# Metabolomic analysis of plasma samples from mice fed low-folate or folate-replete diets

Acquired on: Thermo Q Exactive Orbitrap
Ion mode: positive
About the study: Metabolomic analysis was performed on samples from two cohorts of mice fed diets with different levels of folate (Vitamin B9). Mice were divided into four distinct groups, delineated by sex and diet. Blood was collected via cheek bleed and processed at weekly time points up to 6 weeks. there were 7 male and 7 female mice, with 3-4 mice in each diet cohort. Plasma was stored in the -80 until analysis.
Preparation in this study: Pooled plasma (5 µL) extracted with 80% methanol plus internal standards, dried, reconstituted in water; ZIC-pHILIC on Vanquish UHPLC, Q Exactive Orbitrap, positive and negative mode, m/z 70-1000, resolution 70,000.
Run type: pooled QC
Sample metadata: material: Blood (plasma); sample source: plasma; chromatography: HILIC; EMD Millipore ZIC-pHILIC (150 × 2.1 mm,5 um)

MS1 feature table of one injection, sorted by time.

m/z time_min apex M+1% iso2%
103.087 0.30 2.3e5 - -
128.118 0.30 9.9e4 - -
151.098 0.32 3.6e5 - -
137.082 0.32 3.3e5 - -
125.082 0.32 2.4e5 - -
136.087 0.32 2.2e5 - -
153.114 0.32 2.0e5 - -
111.092 0.32 1.4e5 - -
172.072 0.32 1.4e5 - -
178.109 0.32 1.0e5 - -
176.093 0.32 8.7e4 - -
155.093 0.32 7.0e4 - -
181.108 0.32 5.2e4 - -
151.098 0.50 2.2e5 - -
172.072 0.50 1.6e5 - -
438.378 0.52 5.1e4 - -
135.117 0.52 5.0e4 - -
212.076 0.60 5.1e4 - -
103.087 0.62 5.9e5 - -
111.092 0.62 2.3e5 - -
87.092 0.62 2.1e5 - -
119.082 0.62 8.6e4 - -
406.222 0.65 5.0e4 - -
135.107 0.69 4.9e4 - -
207.088 0.79 5.1e4 - -
370.185 0.79 5.0e4 - -
212.179 0.83 7.1e4 - -
135.106 0.91 5.5e4 - -
103.087 0.93 3.5e5 - -
111.092 0.93 1.8e5 - -
153.114 0.93 1.8e5 - -
202.108 0.93 5.8e4 - -
165.077 0.93 4.9e4 - -
151.098 0.95 2.4e5 - -
172.072 0.95 1.4e5 - -
139.098 0.95 6.7e4 - -
113.060 0.95 5.6e4 - -
153.102 1.05 5.0e4 - -
111.092 1.09 1.4e5 - -
211.181 1.09 1.0e5 - -
212.078 1.11 6.0e4 - -
849.770 1.13 5.6e4 86 -
277.180 1.13 4.9e4 - -
153.113 1.19 8.0e4 - -
212.081 1.23 1.0e5 - -
71.086 1.29 5.1e4 - -
145.986 1.31 2.0e5 - -
135.107 1.31 6.3e4 - -
137.106 1.33 4.8e4 - -
119.082 1.35 8.2e4 - -
182.085 1.37 1.2e5 - -
157.170 1.37 5.6e4 - -
153.114 1.39 1.5e5 - -
185.201 1.39 5.7e4 - -
103.087 1.44 2.7e5 - -
237.911 1.44 9.1e4 - -
89.079 1.48 5.1e4 - -
212.175 1.50 1.4e5 - -
599.503 1.54 4.9e5 50 -
84.619 1.54 3.1e5 - -
625.518 1.54 3.0e5 - -
603.534 1.54 2.5e5 - -
212.015 1.54 1.3e5 - -
880.585 1.54 1.2e5 - -
876.558 1.56 4.0e5 41 -
601.518 1.56 2.6e5 - -
575.503 1.56 2.5e5 48 -
607.458 1.56 2.5e5 108 -
665.498 1.56 2.3e5 - -
213.094 1.56 2.0e5 - -
791.575 1.56 1.8e5 - -
702.212 1.56 1.7e5 - -
703.212 1.56 1.6e5 - -
658.539 1.56 1.4e5 - -
635.543 1.56 1.3e5 - -
764.520 1.57 5.4e5 47 -
766.536 1.57 3.5e5 60 -
430.380 1.57 3.4e5 - -
663.452 1.57 2.7e5 - -
86.727 1.57 2.5e5 - -
878.569 1.57 2.4e5 - -
731.540 1.57 2.3e5 - -
859.530 1.57 2.0e5 - -
554.176 1.57 1.8e5 - -
778.571 1.57 1.4e5 - -
87.397 1.59 5.2e5 - -
371.101 1.59 4.3e5 - -
748.525 1.59 3.7e5 50 -
578.437 1.59 3.7e5 44 -
90.289 1.59 3.3e5 - -
889.572 1.59 2.7e5 - -
189.641 1.59 2.6e5 - -
857.582 1.59 2.4e5 - -
536.166 1.59 2.2e5 - -
790.537 1.59 2.1e5 - -
549.416 1.59 1.8e5 101 -
84.731 1.59 1.6e5 - -
462.147 1.59 1.2e5 - -
92.284 1.59 1.1e5 - -
201.641 1.59 1.1e5 - -
766.572 1.61 5.3e5 - -
338.341 1.61 4.9e5 - -
87.061 1.61 4.0e5 - -
740.522 1.61 3.9e5 62 -
824.614 1.61 3.8e5 - -
92.508 1.61 3.5e5 - -
861.616 1.61 3.5e5 - -
628.194 1.61 3.4e5 - -
770.601 1.61 3.3e5 - -
790.573 1.61 3.3e5 - -
794.567 1.61 3.1e5 62 -
636.980 1.61 2.6e5 - -
520.395 1.61 2.6e5 - -
84.060 1.61 2.6e5 - -
758.019 1.61 2.6e5 - -
355.069 1.61 2.3e5 - -
339.289 1.61 2.1e5 - -
92.620 1.61 1.9e5 - -
848.614 1.61 1.8e5 - -
630.552 1.61 1.6e5 - -
86.726 1.61 1.5e5 - -
798.597 1.63 5.2e5 59 -
818.604 1.63 4.5e5 60 -
92.844 1.63 4.3e5 - -
746.603 1.63 4.2e5 - -
89.953 1.63 4.1e5 - -
786.673 1.63 3.9e5 - -
89.728 1.63 3.9e5 - -
792.552 1.63 3.8e5 61 -
90.290 1.63 3.8e5 - -
736.575 1.63 3.1e5 - -
820.619 1.63 2.9e5 - -
429.372 1.63 2.9e5 - -
87.623 1.63 2.6e5 - -
778.536 1.63 2.5e5 - -
399.250 1.63 2.4e5 - -
226.180 1.63 2.3e5 - -
674.285 1.63 2.2e5 - -
431.384 1.63 1.8e5 - -
759.131 1.63 1.7e5 - -
196.649 1.63 1.4e5 - -
92.619 1.63 1.3e5 - -
730.537 1.65 4.9e5 - -
856.579 1.65 4.0e5 - -
796.618 1.65 3.7e5 64 -
729.589 1.65 3.1e5 - -
858.593 1.65 2.9e5 72 -
90.176 1.65 2.6e5 - -
742.537 1.65 2.4e5 - -
752.557 1.65 2.3e5 - -
190.071 1.65 1.8e5 - -
724.526 1.65 1.7e5 - -
85.842 1.65 1.4e5 - -
90.063 1.65 1.3e5 - -
394.189 1.65 1.1e5 - -
769.591 1.67 5.0e5 - -
828.551 1.67 4.6e5 74 -
860.612 1.67 4.5e5 - -
689.557 1.67 3.9e5 - -
636.555 1.67 3.1e5 62 -
862.628 1.67 3.0e5 - -
84.506 1.67 2.8e5 - -
754.536 1.67 2.6e5 - -
816.639 1.67 2.3e5 - -
684.201 1.67 2.2e5 - -
84.060 1.67 2.1e5 - -
87.173 1.67 1.9e5 - -
758.219 1.67 1.8e5 - -
142.086 1.67 1.2e5 - -
744.589 1.69 5.0e5 41 -
312.326 1.69 4.6e5 - -
785.648 1.69 4.2e5 - -
742.573 1.69 3.2e5 - -
389.111 1.69 2.4e5 - -
563.551 1.69 2.4e5 - -
764.595 1.69 2.3e5 - -
447.347 1.69 2.2e5 - -
672.408 1.69 1.7e5 - -
265.252 1.71 3.8e5 - -
98.984 1.71 3.2e5 - -
610.540 1.71 2.8e5 - -
117.070 1.71 2.8e5 - -
284.294 1.71 2.7e5 - -
87.621 1.71 2.1e5 - -
78.174 1.71 1.7e5 - -
747.606 1.71 1.6e5 - -
71.085 1.71 1.4e5 - -
189.892 1.71 1.3e5 - -
81.394 1.71 1.3e5 - -
195.641 1.71 1.1e5 - -
85.076 1.73 5.4e5 - -
421.317 1.73 4.3e5 - -
299.258 1.73 3.8e5 - -
303.232 1.73 3.6e5 - -
634.540 1.73 3.3e5 - -
392.254 1.73 3.0e5 - -
466.175 1.73 2.9e5 - -
87.622 1.73 2.8e5 - -
90.401 1.73 2.4e5 - -
92.731 1.73 2.4e5 - -
